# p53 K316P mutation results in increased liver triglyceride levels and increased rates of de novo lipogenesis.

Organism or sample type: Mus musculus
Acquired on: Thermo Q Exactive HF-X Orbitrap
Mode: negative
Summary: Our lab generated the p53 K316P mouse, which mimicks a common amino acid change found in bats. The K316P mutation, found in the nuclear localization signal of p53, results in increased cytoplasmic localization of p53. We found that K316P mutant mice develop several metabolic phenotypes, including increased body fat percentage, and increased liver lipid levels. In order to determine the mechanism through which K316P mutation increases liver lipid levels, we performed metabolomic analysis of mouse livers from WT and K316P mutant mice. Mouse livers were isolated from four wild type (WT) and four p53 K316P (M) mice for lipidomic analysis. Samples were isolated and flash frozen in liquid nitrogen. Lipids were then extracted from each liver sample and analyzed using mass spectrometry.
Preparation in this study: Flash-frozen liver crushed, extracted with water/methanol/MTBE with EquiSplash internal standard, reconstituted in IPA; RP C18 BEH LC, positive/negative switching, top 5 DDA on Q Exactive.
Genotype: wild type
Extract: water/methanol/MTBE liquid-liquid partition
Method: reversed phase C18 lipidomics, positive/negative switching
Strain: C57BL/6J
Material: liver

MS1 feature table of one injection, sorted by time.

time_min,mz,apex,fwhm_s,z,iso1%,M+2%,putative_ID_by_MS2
9.27,673.530,3.5e6,6,1,39,-,
9.27,1519.059,3.5e6,10,-,-,-,
9.27,789.527,2.8e6,6,-,-,-,
9.27,1494.055,2.3e6,6,1,82,48,
9.27,1526.025,2.0e6,5,-,-,-,
9.31,736.494,3.7e7,7,1,42,-,PE 36:5; C41H72NO8P [M-H]-
9.31,838.562,7.7e6,7,1,56,20,
9.31,778.541,2.4e6,7,1,50,-,
9.31,804.481,2.2e6,7,-,-,-,
9.34,745.504,6.7e7,7,1,44,12,
9.34,815.533,5.6e6,7,-,-,-,
9.34,1520.063,1.6e6,16,-,-,-,
9.36,773.535,9.1e6,7,1,42,-,PG 36:2; C42H79O10P [M-H]-
9.38,800.546,8.1e7,7,1,50,-,
9.38,740.524,2.8e7,8,1,49,13,
9.38,803.555,2.6e6,5,-,-,-,
9.40,1606.108,2.1e7,7,1,89,53,
9.40,788.548,7.4e6,5,1,53,-,
9.40,218.718,3.7e6,12,-,-,-,
9.40,1632.125,3.6e6,9,1,140,-,
9.40,728.525,3.1e6,8,-,-,-,
9.40,1635.131,2.4e6,4,-,-,-,
9.42,850.562,1.1e9,8,1,53,16,
9.42,790.541,3.5e8,9,1,51,16,C45H78NO8P [M-H]-
9.42,1656.124,1.9e8,7,1,104,61,
9.42,1544.071,1.3e7,9,1,105,-,
9.42,1725.114,3.3e6,7,-,-,-,
9.42,851.104,3.1e6,10,-,-,-,
9.45,1597.107,4.8e6,7,-,-,-,
9.45,840.534,2.8e6,13,-,-,-,
9.45,852.026,2.6e6,12,-,-,-,
9.45,218.712,1.8e6,12,-,-,-,
9.47,876.578,1.7e8,8,1,53,16,C48H82NO8P [M+HCOO]-
9.47,816.556,4.7e7,9,1,53,17,
9.47,1682.140,4.0e7,6,1,116,55,
9.47,918.550,4.8e6,12,1,65,-,
9.49,1708.154,3.4e6,6,1,104,78,
9.49,760.494,2.3e6,5,-,-,-,
9.51,738.510,2.2e8,6,1,44,-,
9.51,712.494,9.0e7,5,1,47,13,PE 34:3; C39H72NO8P [M-H]-
9.51,750.509,6.0e7,6,1,45,-,PE 37:5; C42H74NO8P [M-H]-
9.51,771.520,4.5e7,5,1,51,-,PG 36:3; C42H77O10P [M-H]-
9.51,871.535,2.7e7,6,1,53,17,PI 37:4; C46H81O13P [M-H]-
9.51,745.505,1.9e7,5,-,-,-,
9.51,724.494,1.6e7,5,-,-,-,PE 35:4; C40H72NO8P [M-H]-
9.51,736.495,1.0e7,5,-,-,-,PE 36:5; C41H72NO8P [M-H]-
9.51,799.551,8.4e6,5,-,-,-,
9.51,897.552,5.3e6,4,1,60,-,
9.51,814.564,5.2e6,11,1,55,-,
9.51,806.498,3.2e6,6,1,36,-,
9.51,783.504,2.8e6,6,1,51,-,
9.51,694.485,2.7e6,6,-,-,-,
9.51,883.536,2.5e6,6,-,-,-,
9.51,602.484,2.5e6,5,-,-,-,
9.51,778.539,2.3e6,5,-,-,-,
9.51,867.551,2.1e6,13,-,-,-,
9.51,747.510,1.7e6,5,-,-,-,
9.51,505.352,1.6e6,5,-,-,-,
9.53,740.548,2.8e8,5,1,42,10,
9.53,265.148,1.8e7,5,-,-,-,
9.53,869.557,9.3e6,5,1,54,-,
9.53,808.515,9.2e6,7,1,51,21,
9.53,885.552,7.1e6,9,1,46,-,PI 38:4; C47H83O13P [M-H]-
9.53,293.180,6.6e6,5,-,-,-,
9.53,770.515,5.9e6,5,-,-,-,
9.53,309.175,5.5e6,5,-,-,-,
9.53,860.539,4.8e6,6,-,-,-,
9.53,325.185,4.5e6,5,-,-,-,
9.53,353.201,3.4e6,5,-,-,-,
9.53,733.504,3.3e6,6,-,-,-,
9.53,754.542,2.5e6,10,1,58,-,
9.53,561.490,2.2e6,6,-,-,-,
9.53,844.549,2.0e6,5,-,-,-,
9.55,902.594,1.3e7,6,1,46,-,C50H84NO8P [M+HCOO]-
9.55,842.573,3.6e6,5,-,-,-,
9.57,776.524,5.7e6,6,1,41,-,
9.57,847.536,3.5e6,5,1,53,-,PI 35:2; C44H81O13P [M-H]-
9.59,909.552,5.1e7,6,1,59,18,PI 40:6; C49H83O13P [M-H]-
9.59,1568.071,2.0e7,5,1,92,-,
9.59,830.497,8.0e6,6,1,41,-,
9.59,1594.087,6.6e6,6,1,94,-,
9.61,762.146,2.8e6,11,-,-,-,
9.63,762.509,1.2e9,8,1,48,13,
9.63,1526.024,1.1e8,6,1,99,51,
9.63,327.233,6.2e6,9,-,-,-,
9.63,452.278,2.7e6,6,-,-,-,
9.63,255.233,1.8e6,20,-,-,-,
9.66,1544.071,2.0e8,6,1,98,50,
9.66,1552.038,2.7e7,8,1,95,50,
9.66,762.891,7.4e6,10,-,-,-,
9.66,218.713,5.3e6,30,-,-,-,
9.66,1494.054,2.9e6,9,1,129,-,
9.68,826.562,8.2e8,9,1,51,-,
9.70,766.540,2.5e8,9,1,49,-,
9.70,788.525,2.3e8,9,1,51,-,
9.70,1608.122,1.2e8,6,1,97,56,
9.70,1570.086,6.7e7,6,1,103,58,
9.70,1634.137,4.7e7,6,1,103,55,
9.70,769.549,6.3e6,8,-,-,-,
9.70,1558.108,3.9e6,4,1,126,-,
